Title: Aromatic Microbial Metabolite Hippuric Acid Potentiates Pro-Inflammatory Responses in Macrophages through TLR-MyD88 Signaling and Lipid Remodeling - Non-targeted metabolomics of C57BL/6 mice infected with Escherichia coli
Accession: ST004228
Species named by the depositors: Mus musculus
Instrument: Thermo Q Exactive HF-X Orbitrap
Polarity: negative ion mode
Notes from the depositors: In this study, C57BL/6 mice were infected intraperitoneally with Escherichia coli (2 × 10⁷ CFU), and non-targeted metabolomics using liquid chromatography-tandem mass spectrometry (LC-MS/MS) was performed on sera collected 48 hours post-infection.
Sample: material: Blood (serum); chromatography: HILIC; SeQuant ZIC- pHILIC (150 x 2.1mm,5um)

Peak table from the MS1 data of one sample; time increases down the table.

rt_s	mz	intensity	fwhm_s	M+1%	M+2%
646	372.8579	1.5e5	25	-	-
646	136.9620	1.2e5	36	-	-
647	180.8999	1.4e5	42	-	-
647	338.8872	1.2e5	24	-	-
647	178.9032	1.2e5	33	-	-
647	276.8697	1.0e5	30	-	-
648	93.0345	5.2e6	16	-	-
648	96.9602	2.3e6	10	-	-
648	195.9057	9.2e5	12	-	-
648	174.9376	3.5e5	24	-	-
648	117.9286	3.1e5	22	-	-
649	93.0345	4.9e6	5	-	-
649	80.9651	2.2e5	12	-	-
649	254.9042	1.6e5	20	-	-
650	101.0607	4.8e6	19	-	-
650	121.0294	4.2e6	12	-	-
650	78.9589	3.8e6	6	-	-
650	87.0451	3.4e6	12	-	-
650	73.0294	2.4e6	8	-	-
650	252.9243	1.9e6	24	-	-
650	312.8911	8.3e5	25	15	-
650	390.8686	2.3e5	24	19	-
650	270.9254	1.7e5	17	-	-
650	176.9436	1.1e5	30	-	-
650	236.9102	1.0e5	26	-	-
651	174.9470	4.3e6	12	-	-
651	234.9137	1.3e6	24	-	-
651	270.9349	1.2e5	19	-	-
651	196.9043	1.1e5	12	-	-
652	172.9578	3.8e5	20	-	-
652	254.9210	1.3e5	25	-	-
652	426.8893	1.2e5	18	-	-
652	235.9132	1.2e5	26	-	-
654	116.9284	3.6e6	12	-	-
654	272.8833	1.3e6	20	-	-
654	195.9058	1.1e6	9	10	-
654	192.9113	3.6e5	20	-	-
654	350.8605	2.6e5	20	34	-
654	281.2486	2.6e5	5	-	-
654	273.8831	2.3e5	20	-	-
654	408.8790	1.9e5	24	23	-
655	115.0763	4.7e6	12	-	-
655	156.9460	2.8e6	17	-	-
655	129.0920	2.5e6	10	-	-
655	326.9806	2.8e5	8	-	-
655	265.1479	2.8e5	52	-	-
655	294.8805	2.0e5	24	-	-
655	158.9439	1.6e5	25	-	-
655	238.9183	1.3e5	25	-	-
656	330.9016	6.5e5	23	-	-
656	348.9121	2.8e5	19	19	-
656	311.1686	2.4e5	49	22	-
656	253.9238	1.8e5	23	-	-
656	198.9543	1.4e5	31	-	-
656	356.8980	1.0e5	23	-	-
657	100.9855	3.2e5	46	-	-
657	316.8976	2.2e5	17	-	-
658	115.0764	4.6e6	5	-	-
658	294.9154	7.4e5	16	-	-
658	374.8565	4.6e5	7	-	-
658	392.8925	3.4e5	36	-	-
658	336.8716	2.2e5	14	-	-
658	90.9335	1.9e5	59	-	-
658	186.9648	1.7e5	10	-	-
658	434.8499	1.6e5	30	-	-
658	228.9211	1.5e5	6	-	-
658	358.8968	1.5e5	11	-	-
658	348.9027	1.3e5	17	-	-
658	414.8744	1.2e5	20	-	-
658	408.8886	1.1e5	6	-	-
658	328.8534	9.4e4	10	-	-
659	234.9235	3.2e6	7	-	-
659	314.8898	2.9e6	7	-	-
659	252.9340	8.5e5	9	-	-
659	86.9746	6.4e5	6	-	-
659	312.9007	4.8e5	6	-	-
659	330.9113	4.1e5	7	-	-
659	294.8901	3.1e5	7	-	-
659	352.8589	2.4e5	9	-	-
659	372.8673	1.8e5	6	-	-
659	315.8892	1.4e5	5	-	-
659	356.9077	1.4e5	9	-	-
659	316.8856	1.2e5	7	-	-
659	235.9230	1.1e5	5	-	-
660	272.9335	2.6e6	9	-	-
660	370.9105	4.1e5	7	-	-
660	334.8487	4.1e5	6	-	-
660	470.8796	3.0e5	6	-	-
660	472.8435	2.2e5	6	-	-
660	470.8673	2.0e5	8	-	-
660	434.8331	1.9e5	5	-	-
660	394.8847	1.7e5	6	-	-
660	436.8839	1.7e5	6	-	-
660	294.9026	1.6e5	10	-	-
660	414.8597	1.4e5	11	-	-
660	570.8488	1.2e5	5	-	-
660	452.8442	1.2e5	9	-	-
660	278.9304	1.0e5	9	-	-
661	138.0196	5.4e6	7	-	-
661	115.0764	5.0e6	6	-	-
